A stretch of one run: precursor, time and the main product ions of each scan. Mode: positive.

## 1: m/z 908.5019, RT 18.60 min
265.9682=25; 267.9856=18; 283.9937=100; 286.0929=10; 295.9879=39; 298.9374=31
305.9849=34; 339.6508=17; 367.9534=40; 504.3128=29; 528.3140=24; 561.3584=28
563.2310=15; 592.2681=18; 601.4249=19; 606.9573=15; 612.6021=34; 628.5706=21
629.5480=41; 640.4709=37; 641.4857=54; 655.3571=36; 658.3620=34; 752.1785=19
786.5954=24; 804.5304=11; 808.7084=13; 810.5798=36; 827.6555=5; 848.3945=39
855.7899=21; 858.5502=19; 875.5825=12; 892.7478=19; 893.6070=76; 894.5472=35

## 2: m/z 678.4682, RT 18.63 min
98.9764=3; 104.1161=3; 124.9958=12; 184.0736=3; 312.1756=3; 323.9815=4
398.9725=4; 416.9219=3; 472.1619=2; 488.3797=4; 541.4177=4; 542.9108=2
569.4497=4; 581.5444=2; 586.5630=3; 604.0967=3; 676.4389=58; 678.4624=100

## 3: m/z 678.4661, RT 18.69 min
104.1001=4; 124.9983=9; 184.0776=8; 301.0659=3; 308.2867=5; 314.1134=2
327.1588=3; 345.1140=3; 411.1455=3; 416.3051=2; 424.1792=2; 496.3371=3
527.3036=2; 534.8835=3; 535.0549=3; 601.4731=2; 617.0830=2; 663.6125=2
676.2271=2; 676.4550=52; 676.7493=4; 678.4652=100

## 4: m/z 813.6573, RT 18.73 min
98.9848=13; 103.9841=6; 104.1030=34; 184.0844=17; 265.2904=6; 330.0113=6
355.0872=7; 396.0464=10; 502.3074=19; 502.4759=7; 503.3374=7; 511.1123=10
514.9894=9; 518.6583=4; 524.3544=4; 539.9740=5; 549.3945=4; 578.2509=6
603.4957=4; 619.3027=8; 624.5084=10; 656.9710=6; 660.8735=12; 677.3538=6
753.4468=9; 755.4608=8; 758.5674=11; 758.7512=8; 774.5198=7; 780.3209=10
796.6605=5; 809.5933=7; 810.6846=5; 811.0449=5; 811.8119=4; 813.6588=100

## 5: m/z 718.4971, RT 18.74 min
104.1338=3; 107.0808=4; 123.1085=3; 124.9984=9; 184.0784=6; 275.1842=2
287.2520=2; 327.1912=2; 329.1962=2; 335.1886=2; 437.3404=3; 460.3302=2
503.2993=6; 504.2816=5; 506.2875=2; 537.1759=2; 540.0009=2; 543.8336=1
577.5244=3; 579.9109=1; 590.2313=2; 622.8943=2; 627.3118=1; 635.8111=2
637.6260=2; 650.4869=1; 666.2977=2; 668.4482=1; 670.8759=2; 682.8955=1
686.5162=2; 692.4567=2; 713.9262=1; 716.4810=27; 716.9303=1; 718.4993=100

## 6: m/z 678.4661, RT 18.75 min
103.0451=3; 124.9967=8; 184.0730=9; 185.0698=3; 268.1006=3; 311.7668=2
318.9319=2; 344.0980=2; 344.9958=2; 346.9453=2; 365.3077=3; 373.8833=2
412.1936=4; 421.2375=2; 426.1699=2; 432.1999=3; 436.3397=2; 453.2219=2
535.3629=2; 567.9003=2; 597.6862=2; 601.4356=2; 616.0558=2; 633.4385=2
638.3674=2; 639.0082=4; 651.2760=3; 661.2940=3; 661.4542=3; 665.4454=3
674.9086=2; 676.4515=38; 678.4679=100

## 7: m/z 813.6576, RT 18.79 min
104.1036=20; 125.0080=17; 166.0188=12; 184.0820=18; 301.8970=9; 365.9725=10
386.0056=7; 405.0172=11; 453.9147=9; 500.1065=6; 502.3398=7; 503.3273=10
504.3274=7; 528.3628=7; 554.4670=7; 563.2532=5; 576.2408=11; 580.2700=10
580.3597=9; 603.3669=9; 628.5136=6; 682.8224=5; 689.8443=8; 757.5341=5
771.5027=7; 772.9436=11; 776.9841=5; 778.8667=9; 787.5833=9; 791.5719=7
795.8181=8; 796.6684=10; 797.7250=8; 802.9454=11; 808.8382=6; 813.6528=100

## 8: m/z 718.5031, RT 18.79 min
98.9801=2; 104.1013=4; 124.9922=5; 134.0793=2; 184.0728=12; 185.0721=3
272.8963=3; 339.9472=2; 395.3075=3; 400.9189=3; 429.2530=2; 436.1643=4
471.0396=2; 503.3028=9; 504.2981=4; 512.0952=2; 541.8687=3; 552.8553=2
602.1559=2; 639.5995=3; 661.7840=2; 715.1364=2; 715.5442=2; 716.4823=43
718.5032=100

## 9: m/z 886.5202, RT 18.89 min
265.9917=21; 266.9969=31; 268.0069=19; 279.7228=17; 284.0008=100; 284.9815=17
285.9971=19; 307.0125=26; 414.5000=11; 441.2981=23; 447.3671=26; 464.3229=10
478.3243=29; 479.3295=21; 523.2742=13; 532.2604=24; 536.9723=21; 562.2688=13
585.2345=19; 604.5715=33; 617.3038=26; 632.6768=22; 749.4865=15; 750.4758=19
755.0143=16; 776.1914=26; 784.5605=10; 806.5553=28; 808.3732=24; 808.5847=17
833.6292=15; 836.7134=10; 867.3182=15; 870.5679=26; 871.6052=16; 874.5844=12

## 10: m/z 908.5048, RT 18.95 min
104.1122=72; 171.2180=51; 280.1312=57; 283.9830=76; 285.0366=37; 301.1895=35
305.9745=100; 306.9753=53; 311.9825=34; 325.3978=37; 352.8877=35; 388.0161=40
393.0270=18; 471.1336=74; 485.1012=41; 506.1632=51; 550.2579=51; 571.3229=41
608.3299=28; 628.6465=47; 629.5814=28; 631.2534=43; 644.7868=47; 657.3567=31
709.2395=28; 751.2520=51; 787.5995=47; 794.4849=26; 808.5427=60; 814.5813=29
830.0201=28; 865.5588=41; 875.5831=35; 892.4644=35; 893.5978=97; 894.4830=24

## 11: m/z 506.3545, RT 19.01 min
104.0974=31; 233.0736=21; 337.2555=38; 349.2411=22; 350.0986=43; 365.2645=100
365.7006=19; 367.2755=70; 368.3908=13; 373.1443=46; 373.9764=42; 389.0970=46
416.9336=52; 423.8588=13; 425.2777=46; 442.8394=16; 447.0653=46; 473.1513=69
476.8388=10; 504.1738=12

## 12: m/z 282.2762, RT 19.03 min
91.0494=28; 95.0799=78; 97.0739=30; 98.0601=7; 100.0719=41; 101.0766=13
107.0836=47; 109.1012=10; 111.0070=3; 111.0784=52; 114.0829=12; 115.1046=15
121.0889=17; 123.1056=16; 124.1228=7; 125.1301=16; 128.1333=31; 135.1274=10
136.8642=6; 139.1022=3; 153.1193=13; 179.0541=5; 265.3293=6; 266.2513=11
280.0872=23; 282.2762=100

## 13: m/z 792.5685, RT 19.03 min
107.0875=7; 117.0835=8; 146.9861=7; 261.9317=7; 283.9898=10; 313.2673=6
340.3006=8; 341.2998=6; 348.7151=5; 356.2752=8; 392.8378=9; 419.7651=9
421.1001=7; 466.7135=15; 490.0149=5; 502.3169=5; 558.8501=7; 578.2363=8
597.5059=6; 621.4485=6; 646.4424=6; 651.5251=75; 652.5537=38; 652.9575=5
653.1727=6; 653.5261=19; 654.5532=13; 694.6816=6; 721.4479=5; 725.1276=11
760.4207=6; 769.5011=5; 774.4880=6; 780.6048=11; 786.6014=8; 792.5671=100

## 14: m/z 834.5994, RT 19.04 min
54.8980=40; 146.9756=83; 184.0799=81; 268.0106=100; 285.0636=62; 317.0150=44
327.1548=69; 360.9861=50; 407.9183=46; 411.2134=35; 442.2358=52; 476.3246=37
488.2134=73; 491.4068=73; 503.9298=37; 512.2983=75; 516.1298=31; 517.3246=37
524.3198=52; 533.2825=71; 534.5519=46; 572.3660=29; 575.4950=75; 651.5353=96
652.8624=46; 653.6064=62; 654.6893=77; 683.4468=40; 747.4062=52; 772.4125=58
790.3632=52; 793.5856=44; 800.4100=73; 807.6034=56; 815.9103=40; 819.4318=62

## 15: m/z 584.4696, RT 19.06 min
146.1065=6; 300.1287=5; 301.1296=5; 304.2566=100; 305.2621=41; 331.1210=5
340.1923=6; 340.8548=4; 371.2231=55; 372.2408=4; 405.9789=6; 477.1901=4
478.0594=5; 495.0720=5; 506.3689=8; 575.1328=4; 584.4609=11

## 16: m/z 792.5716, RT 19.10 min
104.1055=12; 109.0942=12; 117.0629=13; 124.9964=24; 125.9936=10; 184.0658=12
305.2677=10; 306.2786=13; 325.0531=7; 354.2669=9; 381.2307=12; 444.6755=7
552.3314=9; 574.8677=11; 603.5582=8; 623.5128=9; 629.5051=8; 651.5228=90
652.5273=100; 652.7609=13; 653.3290=9; 653.5261=35; 653.7319=8; 654.5225=11
669.8213=7; 735.4863=8; 759.5419=10; 761.4215=7; 774.6094=7; 776.3722=12
780.5635=14; 781.5411=20; 782.5817=7; 784.5641=12; 786.6152=8; 792.5821=76

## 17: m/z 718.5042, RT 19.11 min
98.9760=3; 124.9936=6; 184.0710=15; 304.2527=4; 305.2660=3; 309.1907=3
338.2225=3; 435.2130=3; 436.0818=3; 436.2351=2; 439.0103=2; 465.9283=2
480.4171=1; 481.3204=2; 522.1307=3; 525.3555=2; 526.9123=3; 527.8188=2
535.3025=2; 559.3514=2; 563.4139=3; 566.0641=2; 577.5061=2; 587.2194=2
650.5277=2; 658.4642=2; 675.3272=2; 682.8953=3; 698.4633=2; 699.4863=4
700.5911=3; 707.2865=2; 714.6794=2; 716.5002=23; 716.7856=2; 718.4970=100

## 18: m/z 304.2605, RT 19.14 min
91.0467=65; 105.0726=56; 107.0816=94; 111.1141=52; 117.0659=37; 278.9498=100
287.0549=11; 301.7319=43

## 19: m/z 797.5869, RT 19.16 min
124.9989=20; 184.0760=52; 276.8487=18; 277.9494=22; 287.9188=29; 375.2615=28
383.1771=31; 391.1810=16; 430.9069=10; 465.2304=31; 486.3464=10; 502.3228=24
503.3853=7; 543.2929=14; 591.8442=17; 603.1512=10; 621.3074=20; 644.0730=9
735.5054=23; 737.3450=16; 758.5450=32; 759.5599=32; 760.5429=8; 782.0692=8
782.2458=9; 785.7931=8; 786.6107=100; 787.6097=13; 788.5804=25; 788.7399=18
792.5717=19; 793.0652=8; 794.5281=11; 794.8077=9; 797.5962=80

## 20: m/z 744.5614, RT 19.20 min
86.0881=8; 95.0788=7; 104.1156=9; 124.9905=18; 146.9869=5; 160.9987=6
184.0702=10; 272.9319=9; 310.3312=5; 342.2886=5; 386.1485=6; 443.9561=5
446.1639=7; 461.3134=6; 470.2409=5; 530.9755=4; 537.8740=6; 547.3098=7
548.3507=6; 556.6313=4; 559.4412=5; 589.3000=4; 595.6437=5; 603.5228=31
604.5308=14; 604.7667=5; 605.5036=5; 633.0174=6; 644.5003=4; 659.6363=4
677.4464=4; 681.3743=4; 684.5596=5; 720.1193=5; 742.4959=86; 744.5623=100

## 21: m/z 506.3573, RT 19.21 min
47.0572=6; 105.0620=19; 129.0641=33; 175.9235=28; 230.1224=28; 293.9405=21
298.1645=19; 312.9523=16; 335.6754=13; 337.2770=16; 348.0729=6; 348.6573=13
348.9933=10; 350.2232=15; 353.2144=19; 360.4365=15; 365.2797=13; 367.2735=100
374.9036=17; 376.0396=26; 393.2675=5; 420.8841=30; 458.8023=6; 460.1526=13
475.7565=9; 506.3550=26

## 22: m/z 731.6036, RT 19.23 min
86.0891=3; 124.9955=3; 126.9929=4; 135.1141=3; 184.0834=4; 200.8025=3
277.2011=3; 325.0168=2; 328.2638=2; 338.2033=3; 354.9621=4; 382.7524=3
413.1984=3; 455.3330=2; 482.1915=2; 490.1974=2; 536.7408=2; 546.2369=3
558.2345=2; 575.5263=2; 590.5185=2; 590.7825=2; 591.4961=2; 591.6467=2
594.3268=2; 597.2914=3; 602.1117=2; 685.6254=3; 713.5912=3; 714.4371=2
714.5790=3; 716.2714=2; 728.4532=5; 729.5360=4; 729.7220=2; 731.5943=100

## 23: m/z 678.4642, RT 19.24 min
86.0854=2; 105.1025=3; 184.0668=5; 299.0888=2; 304.1173=2; 311.0779=2
321.9680=2; 337.1444=1; 338.1535=1; 369.3273=3; 399.2405=1; 403.3989=2
404.8599=2; 412.0832=3; 420.8266=1; 522.7833=2; 550.7253=1; 555.2012=2
579.0453=2; 594.3293=2; 602.1492=2; 610.4641=3; 630.9711=2; 638.1653=2
661.3748=2; 662.4257=2; 663.4440=2; 675.5244=3; 675.8090=2; 676.4465=27
676.7447=1; 678.4641=100

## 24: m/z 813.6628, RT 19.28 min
47.0392=3; 125.0033=8; 184.1064=7; 322.9580=6; 346.0748=4; 409.0107=7
448.2955=7; 455.1518=4; 478.1954=5; 502.3214=9; 503.3466=9; 505.3143=4
509.0775=4; 526.1520=4; 533.1038=4; 533.4537=5; 540.5494=3; 577.5050=5
602.1321=4; 603.5145=5; 611.5628=4; 628.5329=3; 635.5787=5; 656.4929=5
665.4163=4; 717.2825=3; 736.3171=3; 755.4679=6; 758.5488=8; 758.8311=3
772.4342=3; 779.4810=3; 782.4572=6; 786.6022=6; 810.9592=4; 813.6561=100

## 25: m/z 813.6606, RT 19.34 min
98.9810=9; 104.1081=11; 124.9908=9; 184.0738=16; 185.0911=6; 319.2009=7
338.1590=6; 405.1047=3; 447.2654=4; 502.3223=14; 506.3393=8; 524.4970=3
525.2237=5; 530.4262=5; 561.2746=3; 629.5402=3; 651.1290=3; 673.5115=3
724.7328=3; 749.6669=4; 755.5055=10; 756.5701=4; 758.5556=25; 759.5844=6
759.7760=3; 789.4464=3; 795.7061=3; 796.4809=5; 796.6948=8; 797.6639=5
798.6813=3; 806.7535=6; 808.5629=3; 809.1075=3; 809.8873=5; 813.6649=100

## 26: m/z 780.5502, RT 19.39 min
95.0830=7; 98.9819=8; 104.1024=24; 121.0922=9; 124.0170=6; 124.9976=24
184.0851=9; 314.0002=4; 334.9742=7; 357.1378=5; 383.2808=5; 420.3324=5
421.9669=7; 465.2309=5; 466.2167=7; 503.2778=4; 595.3464=6; 597.4683=5
639.4948=7; 645.1260=4; 647.4926=6; 721.4933=9; 722.4781=11; 723.5215=5
724.4598=7; 738.5435=4; 747.4698=6; 748.4979=7; 754.5700=5; 758.5411=5
767.8517=8; 778.3300=4; 780.5408=100

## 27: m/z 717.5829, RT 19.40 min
98.9810=9; 104.1033=2; 122.1055=3; 124.9951=9; 166.0996=4; 184.0764=14
185.0731=4; 205.1445=4; 282.2727=3; 285.1538=3; 360.9961=2; 375.1470=3
379.2297=3; 434.2148=3; 440.9880=3; 474.1416=3; 499.4396=3; 503.3002=7
535.0313=4; 593.9282=2; 599.4910=3; 617.1447=3; 642.1916=3; 652.3807=2
657.3326=2; 660.4500=3; 688.3071=2; 699.5248=2; 700.4802=3; 702.6568=2
714.2372=2; 714.4250=2; 714.7856=2; 715.4333=3; 715.8998=4; 717.5740=100

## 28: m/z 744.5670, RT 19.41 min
95.0394=4; 98.9846=9; 124.9956=8; 184.0892=3; 185.0726=4; 196.8947=2
334.1503=2; 335.0381=3; 347.2040=3; 354.2657=3; 362.2685=3; 448.2804=2
502.0162=3; 503.3183=3; 505.3401=2; 513.1812=2; 537.1698=2; 545.5035=3
558.3986=2; 601.5251=2; 603.2108=2; 603.5428=13; 603.7288=2; 604.5322=12
605.5308=7; 625.1838=4; 625.3365=3; 683.5106=2; 686.4771=2; 715.8025=2
725.7502=4; 741.4762=4; 741.9232=2; 742.4970=28; 742.7825=3; 744.5674=100

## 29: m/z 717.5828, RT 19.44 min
101.0595=5; 104.1083=3; 124.9942=9; 125.9983=3; 126.9969=4; 184.0701=10
293.0504=2; 308.9559=2; 341.2694=3; 387.1156=2; 388.4271=7; 426.3520=4
454.2596=3; 462.2721=2; 501.1441=2; 541.8590=2; 572.0421=3; 575.5043=2
576.5590=3; 578.5348=4; 579.5294=2; 604.5460=4; 607.4000=3; 621.9595=3
645.8809=3; 669.5503=5; 677.6299=2; 699.6226=2; 700.6174=3; 701.5959=3
713.7825=3; 713.9661=3; 715.4537=4; 715.6215=3; 716.0727=2; 717.5748=100

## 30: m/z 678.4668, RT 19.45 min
124.9960=6; 135.1027=4; 184.0710=3; 316.7896=5; 339.1551=4; 340.2782=3
340.8021=1; 344.0170=3; 399.1944=4; 442.2699=4; 485.8770=3; 535.4637=2
538.5960=1; 581.9002=4; 613.3469=2; 621.3177=5; 647.8778=2; 648.4150=2
660.8870=2; 661.4382=7; 662.4314=2; 666.7402=2; 672.7010=2; 673.2104=1
674.8514=2; 675.2032=2; 675.4316=2; 676.0683=4; 676.2379=2; 676.4395=31
676.8640=2; 676.9569=2; 678.4650=100

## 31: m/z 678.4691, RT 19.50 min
91.0490=3; 94.0702=2; 104.1044=4; 124.9985=3; 246.8183=3; 284.7807=1
310.3000=2; 316.3910=1; 319.1708=1; 341.1071=1; 379.2191=1; 439.1828=2
452.8126=2; 483.3118=2; 496.3126=2; 516.3521=2; 518.8792=2; 537.5259=2
590.4444=2; 605.3984=1; 609.2945=2; 613.3709=1; 619.0460=1; 621.4402=2
656.0537=1; 660.4333=2; 661.4441=2; 674.4972=1; 674.6782=1; 675.0009=1
675.4440=2; 675.6149=1; 676.0449=1; 676.4600=14; 676.6746=2; 678.4706=100

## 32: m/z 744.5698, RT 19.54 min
104.0975=5; 117.0914=2; 125.0131=3; 184.0727=13; 300.9556=3; 327.2653=2
354.1283=2; 388.0667=3; 459.2899=3; 463.2150=3; 478.3233=3; 492.0889=3
506.3772=2; 525.1506=2; 533.5657=4; 543.3342=2; 547.3092=2; 566.4749=2
601.5366=5; 602.3195=2; 603.5309=17; 604.5420=12; 629.1827=4; 629.9651=2
632.2781=3; 650.3581=2; 651.2412=2; 700.9014=2; 709.1217=4; 720.3168=3
726.3723=2; 727.5342=2; 741.5926=5; 742.4970=39; 743.0341=2; 744.5629=100

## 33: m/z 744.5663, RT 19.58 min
98.9749=2; 124.9935=2; 184.0721=7; 274.9982=2; 289.9250=2; 367.2741=2
395.2100=2; 397.2571=2; 407.2946=2; 434.8090=2; 467.9363=2; 473.9295=2
476.2281=2; 521.2898=2; 547.3158=3; 587.3215=2; 601.5231=3; 602.5233=2
603.5234=6; 603.7234=5; 604.5431=4; 606.7274=2; 640.1595=2; 646.5187=2
650.4001=3; 661.3422=2; 666.4197=2; 672.9347=3; 699.4112=2; 724.5802=2
729.5078=2; 741.4509=3; 742.2706=2; 742.4961=22; 742.7378=3; 744.5597=100

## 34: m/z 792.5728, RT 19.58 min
95.0814=6; 97.0928=9; 99.0060=5; 104.1164=7; 105.0680=4; 119.0845=8
125.0175=11; 261.1447=4; 311.3762=4; 357.1320=6; 450.3782=6; 508.2915=4
527.3839=4; 548.3047=6; 571.7097=6; 625.5400=6; 651.3223=4; 651.5255=66
652.1451=5; 652.5411=43; 653.5589=11; 654.5297=8; 655.5987=4; 725.9261=6
736.4741=5; 758.5651=13; 761.5582=4; 771.8574=5; 779.6110=6; 780.5626=17
784.5899=4; 785.6429=4; 789.6559=4; 792.5771=100

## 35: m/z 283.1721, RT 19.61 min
89.0327=82; 91.0491=76; 99.0213=100; 105.0622=86; 118.0596=98; 168.0707=16
198.1924=22; 199.0454=25; 222.0192=61; 257.1183=98; 281.0936=90

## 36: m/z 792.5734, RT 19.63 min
105.0982=11; 124.1128=12; 124.9932=21; 174.1325=12; 184.0701=13; 283.2751=11
367.2607=5; 368.3219=10; 377.0205=14; 385.2610=9; 388.3762=5; 455.8596=9
487.2145=6; 506.3600=8; 526.2945=9; 526.8850=9; 555.7054=6; 582.1949=11
632.5726=6; 649.0438=5; 650.5512=13; 651.5377=59; 652.5536=30; 653.5357=26
654.5310=6; 655.6006=8; 722.5128=8; 748.3685=8; 758.5604=9; 759.5559=5
760.3728=9; 760.5920=9; 780.5493=6; 781.6351=12; 782.5285=10; 792.5767=100

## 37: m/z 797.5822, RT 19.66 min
104.0964=29; 121.0543=40; 124.9941=36; 185.0739=42; 369.9569=14; 397.1322=42
418.9839=20; 422.1642=18; 502.3252=53; 512.3380=16; 560.4202=30; 560.9777=33
562.3105=25; 573.8027=17; 587.2324=22; 603.8165=22; 622.4195=27; 622.9102=12
644.3770=30; 675.1476=27; 735.8626=14; 737.4675=23; 749.4993=24; 758.5038=32
759.4622=10; 762.5572=24; 764.2703=13; 782.4826=30; 785.5408=12; 786.7403=15
787.5608=26; 788.8868=26; 797.5773=100

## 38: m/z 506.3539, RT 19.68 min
107.0845=72; 288.0830=68; 306.9086=83; 317.9423=72; 361.9869=62; 365.2771=68
367.2767=100; 367.4012=13; 367.8283=30; 369.3104=25; 407.3252=21; 411.0120=30
431.2018=32; 443.8916=51; 462.1578=81; 463.8405=62; 504.4562=57

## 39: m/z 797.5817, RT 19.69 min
104.1003=35; 124.9939=31; 305.9717=17; 308.9974=40; 321.9576=13; 375.2114=23
384.2929=11; 385.9738=15; 396.2307=13; 416.0465=24; 502.4656=18; 516.3422=23
533.3771=23; 599.9041=30; 605.5344=29; 626.5300=18; 707.2137=13; 719.0642=11
738.4571=24; 748.5856=21; 749.4941=34; 750.5134=26; 751.4835=23; 759.5167=27
766.5181=26; 778.4436=17; 780.7587=21; 781.5616=29; 786.5829=100; 787.6008=61
788.5897=47; 793.7019=13; 794.3130=11; 795.8203=17; 797.5869=90

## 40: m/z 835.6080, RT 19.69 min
95.0719=23; 222.1101=39; 225.7632=51; 274.9589=49; 283.8088=20; 283.9997=54
323.0268=58; 378.1904=46; 385.9729=35; 466.2068=54; 502.2132=39; 505.3141=59
506.3621=35; 515.3817=49; 517.0330=25; 524.3193=41; 529.4232=30; 551.1495=39
557.3339=49; 559.7349=28; 565.2744=45; 578.6929=42; 627.5198=54; 637.3821=62
651.5209=100; 651.8801=20; 680.1727=38; 704.4257=35; 742.3642=23; 777.5784=36
778.3736=62; 790.4034=38; 811.2806=38; 820.4609=35; 830.6212=57; 832.0998=25

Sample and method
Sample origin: Homo sapiens
Instrument: micrOTOF-Q II
Extract: acetonitrile-methanol (1:1)
Method: reverse phase C18, ESI positive, micrOTOF-Q II
Material: blood
Clinical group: COVID-19 (SARS-CoV-2), hospitalized
Dataset: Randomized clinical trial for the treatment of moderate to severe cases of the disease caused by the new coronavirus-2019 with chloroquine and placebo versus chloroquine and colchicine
